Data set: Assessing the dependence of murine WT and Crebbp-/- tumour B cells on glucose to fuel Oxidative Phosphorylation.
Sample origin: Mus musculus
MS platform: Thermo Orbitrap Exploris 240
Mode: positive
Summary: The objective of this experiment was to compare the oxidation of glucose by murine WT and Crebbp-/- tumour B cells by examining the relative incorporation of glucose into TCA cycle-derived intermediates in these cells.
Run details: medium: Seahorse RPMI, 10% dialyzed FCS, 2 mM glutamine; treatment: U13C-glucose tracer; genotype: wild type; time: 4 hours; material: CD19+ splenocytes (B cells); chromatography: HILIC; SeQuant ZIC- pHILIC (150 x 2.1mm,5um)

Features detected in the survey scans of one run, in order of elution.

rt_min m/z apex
5.81 410.185 7.9e4
5.81 452.395 5.0e4
5.81 197.117 4.9e4
5.81 415.032 4.8e4
5.81 175.133 4.7e4
5.81 419.335 4.6e4
5.82 98.071 7.8e5
5.82 337.224 7.2e5
5.82 85.076 4.3e5
5.82 103.087 2.9e5
5.82 339.621 2.5e5
5.82 124.087 2.2e5
5.82 101.071 1.1e5
5.82 315.301 1.1e5
5.82 365.252 9.7e4
5.82 170.100 9.4e4
5.82 194.102 8.8e4
5.82 80.133 8.4e4
5.82 616.177 7.5e4
5.82 439.211 7.3e4
5.82 212.074 6.8e4
5.82 330.239 4.9e4
5.82 212.113 4.7e4
5.82 137.115 4.0e4
5.82 328.202 4.0e4
5.82 295.227 3.8e4
5.84 210.112 1.2e5
5.84 421.200 8.8e4
5.84 176.128 7.8e4
5.84 430.597 5.8e4
5.84 172.110 5.6e4
5.84 251.201 5.1e4
5.84 496.445 5.0e4
5.84 243.134 4.5e4
5.84 156.077 4.3e4
5.84 523.232 4.3e4
5.85 198.124 9.2e4
5.85 176.092 8.5e4
5.85 97.040 7.4e4
5.85 741.307 5.6e4
5.85 133.079 5.2e4
5.85 420.332 5.2e4
5.85 308.197 4.7e4
5.85 326.160 4.5e4
5.85 359.194 4.4e4
5.87 212.100 7.5e5
5.87 236.073 1.6e5
5.87 461.139 7.7e4
5.87 279.159 7.7e4
5.87 392.288 6.1e4
5.87 519.175 6.0e4
5.87 336.613 4.8e4
5.87 705.094 4.5e4
5.87 154.044 4.4e4
5.87 267.232 4.3e4
5.87 285.185 4.0e4
5.87 200.128 3.9e4
5.88 173.117 7.4e4
5.90 212.106 1.5e5
5.90 240.109 1.5e5
5.90 215.158 5.7e4
5.90 143.082 5.1e4
5.90 758.222 4.8e4
5.90 468.390 4.7e4
5.90 251.054 4.7e4
5.90 166.975 4.6e4
5.90 317.171 4.4e4
5.90 179.064 4.3e4
5.90 110.060 3.9e4
5.91 128.082 1.2e5
5.91 447.161 8.2e4
5.91 294.134 4.5e4
5.91 209.128 4.3e4
5.93 487.285 5.1e4
5.93 467.147 4.1e4
5.95 117.074 6.1e5
5.95 401.195 1.0e5
5.95 277.199 6.2e4
5.96 87.055 4.2e4
5.96 92.071 4.2e4
5.98 212.090 3.5e5
5.98 406.203 6.8e4
5.98 267.196 4.3e4
5.98 202.144 4.0e4
5.99 190.107 6.6e5
5.99 343.187 4.1e4
5.99 415.032 3.8e4
6.01 98.071 5.4e5
6.01 103.087 2.2e5
6.01 85.076 1.9e5
6.01 124.087 1.4e5
6.01 117.068 8.9e4
6.01 212.033 5.6e4
6.01 250.144 5.0e4
6.01 281.248 3.9e4
6.02 256.059 6.4e4
6.02 255.232 6.2e4
6.02 430.597 4.2e4
6.04 329.165 5.8e4
6.04 199.097 3.8e4
6.05 309.148 8.2e4
6.05 123.040 4.4e4
6.07 498.281 1.8e5
6.07 231.134 1.5e5
6.07 97.991 6.8e4
6.07 230.118 5.0e4
6.09 70.065 6.3e5
6.09 147.092 5.4e5
6.09 139.018 5.3e4
6.09 286.176 4.3e4
6.09 570.458 4.2e4
6.09 267.174 4.0e4
6.10 172.116 4.3e5
6.10 194.048 7.7e4
6.10 354.202 7.6e4
6.10 408.368 5.9e4
6.10 264.159 5.4e4
6.10 452.395 4.6e4
6.12 118.086 6.5e5
6.12 291.640 7.4e4
6.12 328.155 3.9e4
6.13 95.061 9.1e5
6.13 424.187 2.8e5
6.13 213.123 2.3e5
6.13 160.097 1.9e5
6.13 117.068 7.9e4
6.13 104.072 6.4e4
6.13 130.159 6.4e4
6.13 340.619 4.0e4
6.13 496.421 4.0e4
6.15 282.120 2.5e5
6.15 503.124 1.4e5
6.15 505.120 5.9e4
6.15 515.988 5.2e4
6.15 527.157 3.9e4
6.16 283.165 5.4e4
6.18 294.033 8.9e4
6.18 349.994 5.3e4
6.18 326.160 4.7e4
6.18 351.991 4.6e4
6.18 299.258 4.6e4
6.19 323.175 8.1e4
6.19 224.092 4.3e4
6.19 474.144 4.3e4
6.19 80.948 4.1e4
6.21 292.036 2.7e5
6.21 308.010 4.3e4
6.21 724.014 4.2e4
6.22 212.052 9.7e4
6.22 345.003 5.1e4
6.22 290.002 4.5e4
6.22 871.152 4.1e4
6.22 268.154 4.0e4
6.24 118.086 7.2e5
6.24 147.092 5.0e5
6.24 718.023 1.5e5
6.24 229.122 9.1e4
6.24 337.125 4.7e4
6.24 869.155 4.6e4
6.24 215.076 3.8e4
6.26 716.026 1.5e5
6.26 146.081 9.1e4
6.26 335.128 7.0e4
6.26 714.030 6.3e4
6.26 183.996 4.9e4
6.26 181.999 4.8e4
6.27 79.230 8.8e4
6.27 79.008 6.0e4
6.27 171.118 4.7e4
6.29 118.086 7.3e5
6.30 103.087 8.1e5
6.30 186.124 4.7e5
6.30 182.081 3.7e5
6.30 124.087 3.3e5
6.30 101.071 1.7e5
6.30 163.116 1.2e5
6.30 72.081 4.5e4
6.30 240.123 4.0e4
6.30 759.223 4.0e4
6.30 330.264 3.9e4
6.32 212.088 4.3e5
6.32 160.133 2.1e5
6.32 212.106 1.3e5
6.32 96.045 1.2e5
6.32 123.100 5.2e4
6.33 147.092 5.5e5
6.35 101.079 3.1e5
6.35 175.133 4.3e4
6.35 100.078 4.3e4
6.35 184.097 4.1e4
6.36 182.081 6.3e5
6.36 557.053 6.5e4
6.36 212.053 6.4e4
6.38 194.085 8.5e5
6.38 177.043 5.5e5
6.38 79.230 1.9e5
6.38 79.008 1.5e5
6.38 229.155 6.0e4
6.38 333.169 4.9e4
6.38 613.182 4.0e4
6.39 122.081 5.6e5
6.39 79.452 1.5e5
6.39 204.123 1.2e5
6.39 165.055 6.7e4
6.41 79.895 4.2e4
6.41 136.076 3.9e4
6.44 163.116 3.7e5
6.44 474.552 5.0e4
6.44 447.691 4.0e4
6.46 179.041 8.7e5
6.46 366.549 7.9e4
6.46 712.567 4.0e4
6.47 79.674 1.5e5
6.47 875.572 5.2e4
6.47 878.068 4.5e4
6.49 339.049 1.4e5
6.49 872.077 1.4e5
6.49 471.557 6.9e4
6.50 79.230 3.7e5
6.50 874.074 1.6e5
6.50 417.555 1.4e5
6.50 337.051 7.2e4
6.50 549.065 5.3e4
6.50 392.052 4.8e4
6.50 819.074 4.6e4
6.52 181.038 3.5e5
6.52 550.063 1.6e5
6.52 389.057 8.1e4
6.52 313.546 6.5e4
6.52 870.080 6.3e4
6.52 364.552 6.1e4
6.52 183.035 4.9e4
6.52 711.111 4.5e4
6.52 553.558 4.4e4
6.52 144.066 4.3e4
6.52 151.123 3.9e4
6.53 554.057 3.3e5
6.53 660.064 2.3e5
6.53 658.067 2.3e5
6.53 606.062 1.9e5
6.53 497.060 1.8e5
6.53 420.551 9.7e4
6.53 503.051 9.1e4
6.53 871.079 8.5e4
6.53 341.045 8.2e4
6.53 156.984 6.7e4
6.53 473.554 6.5e4
6.53 103.039 5.9e4
6.53 234.041 5.7e4
6.53 715.105 4.9e4
6.53 654.073 4.7e4
6.53 291.038 4.3e4
6.53 714.565 4.0e4
6.53 711.569 3.9e4
6.55 707.076 8.5e5
6.55 336.053 8.2e5
6.55 287.044 7.3e5
6.55 283.050 6.5e5
6.55 721.056 6.2e5
6.55 342.044 5.8e5
6.55 446.054 5.5e5
6.55 444.057 4.6e5
6.55 79.230 4.3e5
6.55 553.059 3.8e5
6.55 79.008 3.6e5
6.55 79.452 3.4e5
6.55 607.060 2.8e5
6.55 289.041 2.7e5
6.55 445.055 2.6e5
6.55 499.057 2.6e5
6.55 501.054 2.2e5
6.55 605.063 2.2e5
6.55 393.051 2.2e5
6.55 555.056 2.1e5
6.55 391.054 2.1e5
6.55 662.061 1.9e5
6.55 79.674 1.9e5
6.55 418.554 1.8e5
6.55 78.786 1.8e5
6.55 875.073 1.7e5
6.55 556.054 1.3e5
6.55 656.070 1.3e5
6.55 442.060 1.3e5
6.55 450.048 1.1e5
6.55 603.066 1.0e5
6.55 365.550 9.8e4
6.55 664.058 9.6e4
6.55 395.048 9.2e4
6.55 421.549 9.0e4
6.55 311.549 8.1e4
6.55 472.555 8.0e4
6.55 79.896 7.9e4
6.55 232.044 7.8e4
6.55 443.058 7.5e4
6.55 230.047 7.4e4
6.55 611.055 7.2e4
6.55 495.063 6.5e4
6.55 666.055 4.6e4
6.55 715.023 4.5e4
6.55 821.071 4.5e4
6.55 558.052 3.9e4
6.55 713.566 3.9e4
6.55 78.564 3.9e4
6.56 552.060 3.5e5
6.56 551.062 3.0e5
6.56 419.552 1.7e5
6.56 344.042 1.6e5
6.56 416.556 8.1e4
6.56 312.547 7.3e4
6.56 310.550 6.3e4
6.56 505.048 4.2e4
6.56 367.547 4.0e4
6.58 146.118 3.9e5
6.58 873.076 2.0e5
6.58 604.065 1.1e5
6.58 300.202 3.9e4
6.61 186.124 3.6e5
6.61 313.983 6.1e4
6.61 182.190 6.0e4
6.61 101.060 3.9e4
6.63 146.118 4.0e5
6.63 166.053 1.6e5
6.63 193.095 1.5e5
6.63 380.149 9.1e4
6.63 343.006 8.4e4
6.63 366.211 6.0e4
6.64 118.086 7.8e5
6.64 718.023 1.9e5
6.64 716.026 1.6e5
6.64 720.020 1.5e5
6.64 229.122 1.2e5
6.64 722.017 8.5e4
6.64 335.128 7.8e4
6.64 871.152 5.5e4
6.64 290.003 5.4e4
6.64 869.155 5.3e4
6.64 337.125 5.3e4
6.64 183.996 4.3e4
6.64 330.264 3.9e4
6.66 349.994 7.3e4
6.66 419.316 5.5e4
6.66 229.143 4.5e4
6.66 226.993 4.1e4
6.67 292.036 3.3e5
6.67 228.123 1.3e5
6.67 323.175 8.0e4
6.67 246.134 7.5e4
6.67 329.280 5.7e4
6.67 370.186 4.7e4
6.67 368.600 4.7e4
6.69 239.139 7.7e5
6.69 384.221 1.4e5
6.69 505.121 5.9e4
6.69 351.991 5.3e4
6.69 240.123 4.4e4
6.70 175.123 6.5e5
6.70 212.088 4.2e5
6.70 333.169 1.3e5
6.70 336.181 7.1e4
6.70 80.948 5.3e4
6.70 527.157 4.7e4
6.70 186.107 4.3e4
6.72 297.160 8.0e4
6.72 256.166 6.1e4
6.72 214.127 3.9e4
6.72 308.010 3.9e4
6.73 190.107 4.0e5
6.73 247.058 2.7e5
6.73 313.176 2.5e5
6.73 503.124 1.7e5
6.73 515.988 5.7e4
6.73 480.128 5.6e4
6.73 243.149 4.8e4
6.75 269.040 7.0e4
6.76 212.053 7.5e4
6.76 206.139 5.6e4
6.76 338.342 5.2e4
6.76 579.278 5.1e4
6.76 340.619 4.1e4
6.76 326.160 4.0e4
6.76 211.133 3.8e4
6.78 192.138 2.0e5
6.78 405.172 5.5e4
6.78 616.177 5.2e4
6.78 478.171 3.9e4
6.80 186.124 3.8e5
6.80 172.097 5.0e4
6.81 190.107 5.0e5
6.81 318.155 4.8e4
6.81 212.111 4.8e4
6.81 421.200 4.6e4
6.81 314.269 4.2e4
6.83 486.281 1.8e5
6.83 211.088 1.4e5
6.86 382.201 3.9e5
6.86 342.202 8.1e4
6.86 226.107 5.3e4
6.86 223.116 4.9e4
6.86 264.109 3.9e4
6.87 340.123 9.8e4
